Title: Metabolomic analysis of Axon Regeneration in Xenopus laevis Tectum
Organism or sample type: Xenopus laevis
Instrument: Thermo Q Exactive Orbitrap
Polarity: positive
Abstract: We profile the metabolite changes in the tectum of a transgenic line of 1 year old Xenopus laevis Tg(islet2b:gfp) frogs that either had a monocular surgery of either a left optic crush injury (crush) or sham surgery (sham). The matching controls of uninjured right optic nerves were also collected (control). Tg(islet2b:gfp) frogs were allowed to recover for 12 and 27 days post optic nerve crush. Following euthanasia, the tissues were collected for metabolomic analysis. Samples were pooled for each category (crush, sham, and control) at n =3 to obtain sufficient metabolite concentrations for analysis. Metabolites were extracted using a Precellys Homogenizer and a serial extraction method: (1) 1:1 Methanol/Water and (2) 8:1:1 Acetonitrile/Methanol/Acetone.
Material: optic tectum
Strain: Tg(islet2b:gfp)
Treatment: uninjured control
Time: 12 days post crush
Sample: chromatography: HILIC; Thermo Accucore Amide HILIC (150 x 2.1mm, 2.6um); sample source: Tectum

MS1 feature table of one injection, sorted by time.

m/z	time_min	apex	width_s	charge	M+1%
286.310	2.05	1.1e5	4	-	-
692.403	2.05	1.0e5	5	-	-
429.371	2.05	1.0e5	6	-	-
193.133	2.05	9.2e4	10	-	-
536.363	2.05	9.0e4	5	-	-
440.357	2.05	8.6e4	6	-	-
560.414	2.05	8.4e4	9	-	-
479.094	2.05	8.1e4	6	-	-
416.226	2.05	8.1e4	14	-	-
362.304	2.05	7.9e4	9	-	-
613.338	2.05	7.9e4	10	-	-
88.112	2.12	9.4e5	4	-	-
79.990	2.12	8.8e5	4	-	-
282.315	2.12	7.7e5	5	1	20
203.175	2.12	7.5e5	5	-	-
305.156	2.12	7.3e5	5	1	13
118.123	2.12	7.2e5	5	-	-
261.130	2.12	5.7e5	5	-	-
217.104	2.12	5.6e5	5	-	-
342.335	2.12	4.8e5	4	-	-
326.377	2.12	4.4e5	5	-	-
118.086	2.12	4.1e5	6	-	-
349.182	2.12	4.0e5	5	-	-
228.268	2.12	3.9e5	5	-	-
321.130	2.12	3.8e5	4	-	-
409.182	2.12	3.6e5	4	-	-
453.208	2.12	3.6e5	5	-	-
553.312	2.12	3.1e5	4	-	-
116.107	2.12	3.0e5	5	-	-
631.299	2.12	2.8e5	5	-	-
493.312	2.12	2.4e5	5	-	-
296.294	2.12	2.0e5	4	-	-
543.247	2.12	2.0e5	5	-	-
312.289	2.12	1.9e5	5	-	-
541.260	2.12	1.9e5	5	-	-
527.273	2.12	1.8e5	5	-	-
155.144	2.12	1.8e5	5	-	-
685.390	2.12	1.8e5	4	-	-
509.286	2.12	1.7e5	4	-	-
388.392	2.12	1.7e5	5	-	-
338.260	2.12	1.6e5	5	-	-
121.016	2.12	1.5e5	4	-	-
331.208	2.12	1.1e5	4	-	-
387.086	2.12	1.0e5	4	-	-
127.123	2.12	9.1e4	5	-	-
362.368	2.12	8.7e4	5	-	-
139.050	2.12	7.5e4	5	-	-
205.079	2.14	9.3e5	4	-	-
177.088	2.14	8.3e5	6	1	8
318.291	2.14	7.6e5	5	1	21
324.150	2.14	6.1e5	6	-	-
87.092	2.14	5.9e5	4	-	-
352.181	2.14	4.7e5	6	-	-
95.061	2.14	4.0e5	5	-	-
365.156	2.14	3.8e5	4	-	-
273.166	2.14	3.5e5	4	-	-
597.338	2.14	3.5e5	4	-	-
141.138	2.14	3.1e5	5	-	-
180.058	2.14	2.9e5	5	-	-
318.278	2.14	2.8e5	5	-	-
314.304	2.14	2.7e5	4	-	-
132.102	2.14	2.6e5	5	-	-
277.113	2.14	2.4e5	4	-	-
313.320	2.14	2.4e5	6	-	-
641.364	2.14	2.3e5	4	1	37
270.278	2.14	2.2e5	5	-	-
348.325	2.14	2.0e5	5	-	-
675.325	2.14	1.9e5	4	-	-
368.351	2.14	1.9e5	4	-	-
285.289	2.14	1.8e5	6	-	-
537.338	2.14	1.8e5	4	-	-
271.273	2.14	1.7e5	6	-	-
133.076	2.14	1.7e5	5	-	-
421.316	2.14	1.7e5	5	-	-
366.291	2.14	1.7e5	4	-	-
709.490	2.14	1.6e5	4	-	-
242.283	2.14	1.6e5	5	-	-
719.351	2.14	1.5e5	5	-	-
285.327	2.14	1.5e5	5	-	-
299.305	2.14	1.4e5	5	-	-
483.247	2.14	1.4e5	4	-	-
208.117	2.14	1.4e5	5	-	-
84.064	2.14	1.4e5	5	-	-
239.148	2.14	1.4e5	6	-	-
581.364	2.14	1.4e5	5	-	-
393.284	2.14	1.3e5	5	-	-
153.138	2.14	1.3e5	6	-	-
524.314	2.14	1.2e5	4	-	-
220.090	2.14	1.2e5	4	-	-
483.164	2.14	1.1e5	4	-	-
585.286	2.14	1.0e5	4	-	-
91.054	2.14	1.0e5	4	-	-
571.299	2.14	1.0e5	4	-	-
789.330	2.14	1.0e5	4	-	-
659.351	2.14	1.0e5	4	-	-
625.390	2.14	1.0e5	4	-	-
87.705	2.14	1.0e5	6	-	-
424.362	2.14	9.8e4	4	-	-
753.516	2.14	9.6e4	4	-	-
87.704	2.14	9.3e4	7	-	-
